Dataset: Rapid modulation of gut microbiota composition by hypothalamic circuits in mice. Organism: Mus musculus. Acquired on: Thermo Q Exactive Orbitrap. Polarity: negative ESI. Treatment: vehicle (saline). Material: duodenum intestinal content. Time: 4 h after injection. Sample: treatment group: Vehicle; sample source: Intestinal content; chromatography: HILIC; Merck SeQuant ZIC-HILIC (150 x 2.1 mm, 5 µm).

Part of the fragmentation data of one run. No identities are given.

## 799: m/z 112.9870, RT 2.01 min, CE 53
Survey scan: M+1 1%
68.9958,100%
112.9869,4%

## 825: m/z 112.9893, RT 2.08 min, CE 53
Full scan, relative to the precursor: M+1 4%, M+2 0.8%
68.9959,100%
72.9935,2%
112.9872,4%

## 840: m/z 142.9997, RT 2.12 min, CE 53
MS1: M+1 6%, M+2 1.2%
55.0189,44%
59.0136,39%
71.0139,87%
72.9933,45%
87.0094,100%
91.9895,95%
99.9264,78%
110.8883,46%
115.0043,54%
115.9225,89%

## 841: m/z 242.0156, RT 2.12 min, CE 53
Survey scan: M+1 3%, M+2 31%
59.0138,100%
59.9073,43%
71.0138,71%
91.9913,73%
113.9932,98%
144.0033,92%
174.0135,82%

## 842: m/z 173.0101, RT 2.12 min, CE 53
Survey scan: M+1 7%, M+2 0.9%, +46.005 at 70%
57.0241,24%
72.0071,25%
72.0175,31%
91.9917,28%
113.9928,51%
125.9932,32%
144.0035,100%

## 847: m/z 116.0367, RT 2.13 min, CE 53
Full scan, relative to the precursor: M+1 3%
72.0456,12%
73.0294,3%
74.0250,100%
91.9893,4%
116.0370,7%

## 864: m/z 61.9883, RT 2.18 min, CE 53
61.9884,100%

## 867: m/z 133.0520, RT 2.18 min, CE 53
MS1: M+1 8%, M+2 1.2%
68.9958,73%
71.0140,100%
85.0304,15%
86.0845,6%
89.9340,6%
91.9891,6%
100.9693,6%
112.9872,12%
133.0523,17%

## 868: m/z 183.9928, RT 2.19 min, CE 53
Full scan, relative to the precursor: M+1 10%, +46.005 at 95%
68.9958,100%
69.9992,46%
91.9898,6%
107.0145,3%
112.9874,10%
113.9906,24%

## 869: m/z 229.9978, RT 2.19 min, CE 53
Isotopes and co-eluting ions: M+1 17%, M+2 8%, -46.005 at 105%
68.9959,100%
69.9993,30%
91.9882,4%
99.9269,9%
112.9870,14%
113.9902,15%
183.9928,6%

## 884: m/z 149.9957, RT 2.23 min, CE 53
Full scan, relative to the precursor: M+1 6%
67.9617,18%
91.9890,47%
106.0061,45%
149.9954,100%

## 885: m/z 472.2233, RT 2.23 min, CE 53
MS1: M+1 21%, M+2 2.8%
66.0351,5%
68.8986,5%
79.9574,5%
88.0411,99%
91.9883,16%
96.0100,13%
98.0259,7%
138.0621,5%
143.1203,9%
152.8224,6%
158.9098,6%
169.1000,6%
187.1111,7%
472.2241,100%

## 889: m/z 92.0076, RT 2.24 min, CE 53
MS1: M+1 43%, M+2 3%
60.0129,100%
60.0577,81%

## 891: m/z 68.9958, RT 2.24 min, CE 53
54.2276,100%

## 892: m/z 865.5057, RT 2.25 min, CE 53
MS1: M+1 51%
78.9595,96%
80.0245,8%
91.9915,62%
114.1061,9%
191.1895,9%
197.8744,8%
224.1738,8%
396.3158,8%
737.8596,11%
780.0627,11%
865.5075,100%

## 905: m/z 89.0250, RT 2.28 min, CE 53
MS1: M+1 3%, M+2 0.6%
71.0140,3%
87.0094,2%
89.0251,100%

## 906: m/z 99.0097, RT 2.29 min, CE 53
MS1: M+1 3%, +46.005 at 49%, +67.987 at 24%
71.0139,100%
71.9447,36%
79.9308,31%
84.0954,32%
91.9922,38%

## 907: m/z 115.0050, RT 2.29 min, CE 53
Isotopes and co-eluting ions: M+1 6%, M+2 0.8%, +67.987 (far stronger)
68.9961,12%
71.0141,100%
100.0121,14%
115.0051,29%

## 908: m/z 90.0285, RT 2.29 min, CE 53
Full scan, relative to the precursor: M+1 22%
59.0339,4%
60.2808,3%
71.6514,4%
72.5615,3%
83.2977,4%
90.0285,100%

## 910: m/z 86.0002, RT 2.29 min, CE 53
67.1388,6%
69.2122,6%
86.0003,100%

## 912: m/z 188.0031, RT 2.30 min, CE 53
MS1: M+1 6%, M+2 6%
79.0876,4%
79.9578,89%
100.0508,5%
107.0388,30%
108.0469,100%
188.0032,24%

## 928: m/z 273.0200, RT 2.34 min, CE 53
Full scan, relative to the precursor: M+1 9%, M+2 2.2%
58.0116,2%
68.9958,100%
75.9449,2%
89.0251,28%
89.9400,3%
91.9927,4%
112.9869,19%

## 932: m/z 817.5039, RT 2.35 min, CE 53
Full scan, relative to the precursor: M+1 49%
59.0139,9%
78.9594,100%
148.1483,4%
168.8209,4%
209.2585,4%
213.0257,4%
279.2333,24%
380.2173,4%
507.3254,4%
541.9453,4%
780.2086,6%
817.5054,93%

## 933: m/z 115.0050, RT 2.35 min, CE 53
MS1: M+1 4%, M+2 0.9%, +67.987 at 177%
72.0175,87%
74.0251,100%
85.9072,27%
91.9914,38%

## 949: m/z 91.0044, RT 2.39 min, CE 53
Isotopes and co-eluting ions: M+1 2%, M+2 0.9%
55.3560,87%
63.5934,87%
63.8271,89%
81.6980,88%
88.2621,100%

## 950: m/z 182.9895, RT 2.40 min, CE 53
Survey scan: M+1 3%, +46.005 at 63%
68.9958,100%
112.9870,27%

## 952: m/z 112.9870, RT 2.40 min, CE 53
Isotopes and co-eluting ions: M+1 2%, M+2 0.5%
68.9958,100%
112.9872,4%

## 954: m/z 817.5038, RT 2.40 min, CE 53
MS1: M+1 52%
63.9736,8%
78.9594,100%
91.9885,14%
91.9942,18%
118.8885,9%
279.2339,11%
690.6502,11%
780.1575,12%
794.0998,10%
815.6055,10%

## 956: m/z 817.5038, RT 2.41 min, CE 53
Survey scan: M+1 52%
72.9078,9%
78.9595,100%
91.9897,14%
115.8902,9%
152.9971,13%
223.1305,9%
231.1374,10%
281.2490,22%

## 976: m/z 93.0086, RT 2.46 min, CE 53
64.0066,39%
65.0145,100%
65.9986,42%
93.0102,91%

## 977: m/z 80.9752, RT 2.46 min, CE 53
50.9427,88%
51.1615,83%
52.5495,90%
53.5345,83%
56.1013,96%
57.5420,100%
59.8406,86%
69.5294,93%

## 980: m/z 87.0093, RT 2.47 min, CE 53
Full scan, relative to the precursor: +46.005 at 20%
64.2572,35%
66.6530,36%
87.0096,100%

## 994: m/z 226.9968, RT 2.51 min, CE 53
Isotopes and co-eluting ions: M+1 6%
57.0957,51%
59.5454,48%
62.4123,45%
65.5380,56%
71.0142,69%
78.1191,52%
91.9893,100%
91.9940,54%
124.7575,72%

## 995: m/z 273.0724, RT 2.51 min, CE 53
54.9024,2%
68.9958,100%
79.9582,3%
89.0251,30%
91.9920,17%
112.9871,17%
265.1336,4%

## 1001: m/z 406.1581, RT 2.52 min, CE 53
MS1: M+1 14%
61.9884,100%
88.0412,29%
91.9932,24%
159.0796,15%
246.8148,12%
274.8534,14%
343.1638,19%
402.3263,14%

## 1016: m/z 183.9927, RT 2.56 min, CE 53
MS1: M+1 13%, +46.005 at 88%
68.9959,100%
69.9993,49%
112.9874,11%
113.9905,22%

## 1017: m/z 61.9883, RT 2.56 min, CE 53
61.9884,100%

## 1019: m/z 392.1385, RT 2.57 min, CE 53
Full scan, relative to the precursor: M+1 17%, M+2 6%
79.9577,100%
80.9657,4%
91.9934,5%
106.9823,4%
124.0088,57%
348.1497,11%
392.1403,2%

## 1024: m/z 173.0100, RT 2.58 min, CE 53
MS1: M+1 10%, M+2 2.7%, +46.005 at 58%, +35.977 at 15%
51.1899,48%
60.4660,45%
76.6654,47%
133.2873,53%
143.0000,100%

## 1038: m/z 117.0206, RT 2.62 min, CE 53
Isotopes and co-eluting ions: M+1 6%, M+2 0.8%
73.0297,100%
99.0098,9%
99.9268,2%
117.0208,28%

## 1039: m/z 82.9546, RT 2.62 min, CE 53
66.9593,15%
82.9547,100%

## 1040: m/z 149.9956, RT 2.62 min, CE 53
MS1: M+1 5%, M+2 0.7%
91.9209,22%
106.0060,73%
146.8896,18%
149.9958,100%

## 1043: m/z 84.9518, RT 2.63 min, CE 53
52.9612,1%
68.9563,16%
84.9517,100%

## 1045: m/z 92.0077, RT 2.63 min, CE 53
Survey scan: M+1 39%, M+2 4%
51.2988,82%
52.3583,91%
56.7147,79%
57.0596,100%
57.2748,80%
57.5632,78%
63.4053,94%
70.2634,88%

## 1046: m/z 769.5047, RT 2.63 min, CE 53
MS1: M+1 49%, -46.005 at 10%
55.0435,6%
78.0250,7%
78.9595,98%
91.9903,46%
279.2322,74%
365.8326,7%
769.5071,100%

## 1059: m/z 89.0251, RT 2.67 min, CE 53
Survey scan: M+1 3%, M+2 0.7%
71.0139,3%
87.0097,2%
89.0252,100%

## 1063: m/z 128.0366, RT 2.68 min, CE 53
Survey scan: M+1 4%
58.4375,7%
86.6912,9%
87.6023,8%
128.0368,100%

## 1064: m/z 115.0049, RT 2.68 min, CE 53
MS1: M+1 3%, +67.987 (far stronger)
62.3239,22%
62.9974,21%
63.7191,21%
66.1668,18%
71.0141,53%
71.4820,21%
73.1794,18%
91.9908,100%
102.5093,21%

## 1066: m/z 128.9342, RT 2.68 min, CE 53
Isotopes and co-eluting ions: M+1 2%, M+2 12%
55.2565,10%
69.7263,9%
84.9437,100%
85.2894,11%
91.9896,13%
92.4876,12%

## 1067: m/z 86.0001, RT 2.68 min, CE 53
53.6751,5%
54.5452,5%
55.4764,5%
58.8887,5%
76.3455,5%
86.0001,100%

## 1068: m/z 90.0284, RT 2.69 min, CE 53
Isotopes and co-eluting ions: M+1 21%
52.5645,7%
62.7212,7%
73.0786,7%
90.0285,100%

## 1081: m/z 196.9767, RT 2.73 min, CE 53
55.9185,33%
66.9400,35%
91.9884,65%
91.9934,100%
142.0044,47%
145.9098,43%
150.0259,56%
158.8182,39%

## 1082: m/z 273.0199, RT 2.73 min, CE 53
64.9268,6%
68.9564,13%
68.9958,100%
84.9516,83%
89.0252,26%
91.9887,13%
91.9946,14%
96.9611,9%
112.9869,15%
133.0307,42%
134.0388,69%
137.0258,9%
149.0622,13%
159.1126,6%
178.0283,44%
193.0505,37%

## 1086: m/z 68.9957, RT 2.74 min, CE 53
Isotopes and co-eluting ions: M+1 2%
55.8074,100%

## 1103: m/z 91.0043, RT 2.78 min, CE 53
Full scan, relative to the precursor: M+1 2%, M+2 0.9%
50.5794,97%
60.1600,97%
62.8850,98%
64.3624,100%

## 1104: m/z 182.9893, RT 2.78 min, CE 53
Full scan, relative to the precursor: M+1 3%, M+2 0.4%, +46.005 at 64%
68.9959,100%
112.9871,25%

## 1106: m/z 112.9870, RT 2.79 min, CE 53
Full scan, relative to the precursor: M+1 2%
68.9958,100%
112.9869,4%

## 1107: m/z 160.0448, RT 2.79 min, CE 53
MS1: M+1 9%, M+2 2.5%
51.3889,60%
69.5008,63%
91.9920,100%
120.4244,79%
121.6607,69%
135.8035,76%
138.8433,86%

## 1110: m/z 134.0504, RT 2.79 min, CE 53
51.4602,29%
60.0966,30%
64.7919,33%
68.6564,35%
73.1444,32%
74.7011,32%
89.4078,32%
91.9881,76%
91.9940,66%
112.3869,32%
134.0504,100%

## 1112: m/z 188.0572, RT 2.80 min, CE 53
50.7345,49%
51.9534,54%
81.4328,79%
82.8918,61%
91.9896,100%
96.2034,66%
124.6913,65%

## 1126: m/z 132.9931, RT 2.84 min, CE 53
68.9958,100%
91.9891,18%
91.9943,13%
112.9870,14%

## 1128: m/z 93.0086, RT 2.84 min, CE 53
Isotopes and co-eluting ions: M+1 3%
64.0066,29%
65.0145,83%
65.9985,29%
93.0101,100%

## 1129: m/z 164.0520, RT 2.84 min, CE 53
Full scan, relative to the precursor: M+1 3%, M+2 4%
74.0336,47%
86.0667,51%
87.0060,48%
91.9910,100%
128.0367,68%
